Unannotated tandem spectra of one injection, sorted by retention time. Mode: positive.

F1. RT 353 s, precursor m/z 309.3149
90.9458   12; 156.0566   6; 309.3153   100

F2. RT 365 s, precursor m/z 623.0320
125.9662   5; 269.9225   5; 287.9367   4; 289.9306   6; 290.9161   4; 291.9274   4;
311.9365   4; 331.9437   12; 333.9402   5; 351.9500   8; 353.9478   5; 373.9565   5;
393.9630   27; 395.9593   5; 413.9700   16; 415.9658   15; 455.9836   22; 457.9783   7;
475.9893   24; 477.9852   38; 478.9843   4; 540.0043   98; 541.0076   11; 558.0157   37;
559.0181   4; 623.0319   100

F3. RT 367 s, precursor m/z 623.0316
125.9657   4; 269.9241   6; 287.9345   4; 289.9316   9; 290.9164   6; 291.9282   4;
311.9385   4; 329.9485   5; 331.9445   13; 333.9413   5; 351.9519   10; 353.9475   4;
373.9576   5; 393.9634   22; 395.9604   4; 411.9752   4; 413.9714   15; 415.9677   15;
455.9832   23; 457.9796   6; 475.9906   25; 477.9857   40; 478.9879   6; 540.0036   96;
541.0076   11; 558.0145   34; 559.0201   4; 623.0317   100

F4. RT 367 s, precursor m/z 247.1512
107.0309   9; 120.0542   10; 124.0615   100; 125.0615   4; 148.0646   31; 149.0669   5;
154.0510   13; 165.0944   4

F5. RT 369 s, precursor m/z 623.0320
125.9661   5; 269.9234   6; 287.9358   5; 289.9325   9; 290.9156   7; 291.9270   6;
309.9387   5; 311.9363   5; 329.9472   6; 331.9438   17; 333.9382   6; 349.9559   4;
351.9506   10; 353.9474   6; 373.9553   5; 393.9630   26; 395.9607   5; 413.9698   18;
415.9663   18; 455.9823   22; 457.9790   9; 475.9901   27; 477.9854   37; 478.9871   4;
540.0040   100; 541.0067   12; 558.0140   30; 559.0145   4; 623.0317   100

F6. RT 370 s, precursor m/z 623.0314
125.9661   4; 269.9236   5; 287.9358   5; 289.9323   8; 290.9166   5; 291.9262   6;
309.9383   4; 311.9365   5; 331.9448   14; 333.9414   5; 351.9514   11; 353.9481   6;
373.9557   4; 393.9637   29; 395.9594   6; 413.9714   16; 415.9664   14; 416.9523   4;
455.9818   21; 457.9785   9; 475.9894   25; 477.9853   40; 478.9833   4; 540.0041   100;
541.0056   14; 558.0143   30; 559.0157   4; 623.0320   100

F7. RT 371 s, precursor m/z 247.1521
83.0280   7; 98.0321   5; 107.0318   14; 120.0563   16; 124.0610   100; 148.0645   26;
149.0691   5; 154.0517   14

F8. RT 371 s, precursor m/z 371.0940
73.0150   15; 91.0276   9; 149.0202   8; 151.0018   7; 167.0340   15; 169.0145   5;
225.0256   5; 250.9554   11; 266.0021   4; 266.9854   35; 267.9854   5; 268.9665   25;
269.9631   7; 270.9624   5; 281.0382   19; 282.0405   5; 283.0174   11; 284.0160   6;
284.9969   100; 285.9984   17; 286.9952   15; 299.0512   34; 300.0554   14; 301.0427   7;
303.0097   13; 355.0640   5; 368.4156   11

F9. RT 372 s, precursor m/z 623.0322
125.9660   5; 269.9227   5; 287.9373   4; 289.9309   8; 290.9135   5; 329.9475   5;
331.9435   13; 333.9385   4; 349.9576   5; 351.9514   8; 353.9471   6; 393.9633   25;
395.9620   5; 413.9708   15; 415.9662   14; 455.9822   19; 457.9815   6; 475.9903   24;
477.9856   38; 478.9799   5; 540.0040   100; 541.0074   10; 558.0153   31; 623.0320   91

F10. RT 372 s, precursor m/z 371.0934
73.0140   55; 91.0277   18; 147.0417   5; 149.0217   14; 167.0316   9; 169.0138   8;
265.0041   8; 266.9863   69; 267.9851   13; 268.9648   42; 269.9644   14; 270.9622   9;
281.0383   9; 283.0215   13; 284.0189   8; 284.9966   100; 285.9990   22; 286.9937   18;
299.0510   42; 300.0489   10; 301.0471   6; 301.2000   12; 303.0125   12; 339.0281   7;
355.0568   5; 368.4171   8

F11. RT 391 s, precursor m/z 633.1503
184.8706   3; 214.9501   2; 356.0618   2; 357.0654   1; 361.0098   2; 631.4324   2;
631.4852   2; 633.1515   100

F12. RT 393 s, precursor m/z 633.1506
172.9578   1; 184.8674   1; 223.0487   1; 225.0321   1; 226.0255   1; 268.9850   1;
281.0389   1; 284.9929   1; 286.0008   1; 286.9930   1; 287.9952   1; 299.0506   1;
300.0471   1; 301.0505   1; 355.0621   2; 356.0591   1; 357.0583   2; 361.0127   1;
363.0177   1; 633.1497   100

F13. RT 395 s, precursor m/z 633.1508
184.8688   1; 223.0450   1; 224.0476   1; 225.0390   2; 226.0300   1; 227.0269   1;
266.9896   1; 281.0399   1; 283.0327   1; 284.9977   2; 286.0020   1; 286.9925   1;
299.0583   1; 300.0504   1; 301.0450   1; 329.2316   2; 355.0620   1; 356.0609   2;
357.0624   4; 358.0622   1; 359.0191   1; 360.0126   1; 374.0880   1; 375.0732   1;
431.0889   1; 633.1505   100

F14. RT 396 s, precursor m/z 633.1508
184.8677   5; 186.9762   2; 214.9525   5; 223.0511   3; 225.0325   4; 226.8585   2;
239.0752   2; 285.0017   3; 285.9951   3; 286.9970   2; 300.0548   3; 301.0463   6;
329.2336   46; 330.2348   5; 355.0596   4; 357.0692   5; 358.0600   2; 359.0509   3;
631.4882   3; 631.5747   2; 633.1507   100

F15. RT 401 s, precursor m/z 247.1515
107.0325   10; 124.0615   100; 148.0640   29; 165.0926   8

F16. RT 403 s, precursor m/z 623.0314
125.9650   5; 269.9233   4; 289.9310   7; 290.9144   5; 311.9366   5; 331.9436   15;
349.9592   4; 351.9529   9; 353.9481   5; 373.9552   5; 393.9631   24; 395.9586   6;
413.9704   17; 415.9675   14; 455.9846   22; 457.9792   8; 475.9896   25; 477.9851   38;
540.0037   100; 541.0045   10; 558.0154   32; 559.0170   4; 623.0323   89

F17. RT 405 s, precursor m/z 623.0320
125.9666   4; 287.9364   5; 289.9315   5; 329.9485   6; 331.9426   9; 351.9504   7;
353.9452   5; 373.9573   6; 393.9640   22; 395.9596   5; 413.9702   14; 415.9652   11;
455.9811   18; 457.9763   7; 475.9887   25; 477.9849   38; 540.0031   100; 541.0073   11;
558.0153   28; 623.0326   99

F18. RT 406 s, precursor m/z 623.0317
125.9661   4; 269.9234   6; 289.9323   11; 290.9156   5; 331.9439   14; 333.9383   4;
351.9512   8; 352.9367   5; 353.9477   5; 373.9553   5; 391.9678   5; 393.9635   26;
413.9706   15; 415.9666   15; 455.9829   22; 457.9793   6; 475.9895   19; 477.9852   41;
478.9836   5; 540.0035   100; 541.0078   9; 558.0158   33; 623.0312   94

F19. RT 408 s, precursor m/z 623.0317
125.9670   5; 269.9236   5; 274.9195   4; 287.9372   5; 289.9303   9; 290.9139   4;
291.9284   4; 311.9365   5; 329.9482   5; 331.9424   16; 351.9515   10; 353.9437   5;
373.9571   4; 393.9644   29; 395.9593   6; 413.9713   15; 415.9674   14; 455.9821   25;
457.9797   7; 475.9882   25; 477.9860   40; 478.9814   4; 540.0045   100; 541.0070   11;
558.0137   31; 623.0323   86

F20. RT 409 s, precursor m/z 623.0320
125.9661   6; 269.9226   6; 287.9371   6; 289.9307   7; 290.9148   7; 291.9270   5;
311.9366   4; 329.9468   5; 331.9431   15; 333.9404   6; 351.9527   10; 352.9354   6;
353.9472   7; 373.9553   7; 393.9646   27; 395.9597   5; 413.9706   16; 415.9660   15;
455.9836   22; 457.9790   6; 475.9883   21; 477.9848   42; 478.9823   5; 540.0033   100;
541.0064   10; 558.0144   31; 623.0329   96

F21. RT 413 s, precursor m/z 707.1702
80.9159   1; 184.8706   1; 214.9512   1; 223.0401   1; 285.9963   1; 300.0508   1;
355.0584   1; 356.0636   1; 357.0634   2; 358.0543   1; 359.0161   1; 361.0163   1;
495.2649   3; 496.2720   1; 520.2592   1; 551.3361   2; 607.3856   1; 663.4570   1;
664.4674   1; 705.3828   1; 705.4960   1; 707.1701   100

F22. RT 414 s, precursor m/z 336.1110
104.9662   7; 124.0633   5; 184.8707   11; 185.8683   6; 186.9760   5; 308.0815   7;
336.1104   100

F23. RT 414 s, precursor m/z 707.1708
167.0327   1; 184.8736   1; 200.9342   1; 214.9499   1; 223.0462   1; 225.0298   1;
225.0499   1; 227.0185   1; 267.9841   1; 286.9991   1; 300.0568   1; 355.0603   1;
356.0581   1; 357.0562   2; 359.0192   1; 360.0162   1; 373.0843   1; 431.0822   1;
432.0818   1; 439.1998   1; 447.1108   1; 495.2659   2; 496.2662   1; 551.3292   3;
607.3927   1; 608.3979   1; 663.4475   1; 705.5190   1; 707.1710   100

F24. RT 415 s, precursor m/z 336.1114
64.9453   6; 104.9649   17; 184.8669   14; 186.9747   5; 308.0802   8; 336.1103   100

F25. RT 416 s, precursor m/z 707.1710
64.9450   1; 172.9575   1; 184.8694   1; 200.9340   1; 214.9498   3; 223.0487   2;
254.9678   1; 299.0508   1; 300.0535   1; 301.0442   1; 342.8843   1; 355.0583   2;
357.0585   2; 358.0645   1; 359.0257   1; 361.0182   1; 431.0870   1; 439.1991   2;
495.2630   5; 496.2605   1; 551.3305   4; 607.3881   2; 663.4551   2; 664.4592   1;
705.3798   1; 707.1695   100

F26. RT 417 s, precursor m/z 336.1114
104.9646   28; 184.8636   7; 267.1128   5; 308.0761   5; 336.1090   100

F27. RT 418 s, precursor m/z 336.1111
104.9653   13; 184.8682   26; 308.0822   6; 336.1107   100

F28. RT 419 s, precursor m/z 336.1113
104.9637   11; 184.8702   22; 308.0742   12; 336.1111   100

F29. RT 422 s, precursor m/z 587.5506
107.9409   2; 184.8712   4; 519.1819   2; 519.2590   38; 520.2621   17; 521.2690   2;
558.0074   2; 584.3003   2; 584.4115   2; 585.4393   2; 587.5474   100

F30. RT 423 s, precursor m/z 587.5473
104.9647   3; 172.9605   2; 184.8688   3; 200.9346   2; 346.7876   2; 519.2587   32;
520.2571   12; 521.2709   1; 558.0162   3; 585.3446   1; 585.4420   2; 585.4874   2;
585.5391   2; 587.5469   100

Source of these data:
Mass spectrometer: impact HD
Preparation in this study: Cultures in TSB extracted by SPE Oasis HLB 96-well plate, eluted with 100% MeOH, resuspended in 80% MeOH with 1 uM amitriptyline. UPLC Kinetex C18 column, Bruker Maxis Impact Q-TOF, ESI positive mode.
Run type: pooled QC
Title: Human Skin Microbiome Isolates
Accession: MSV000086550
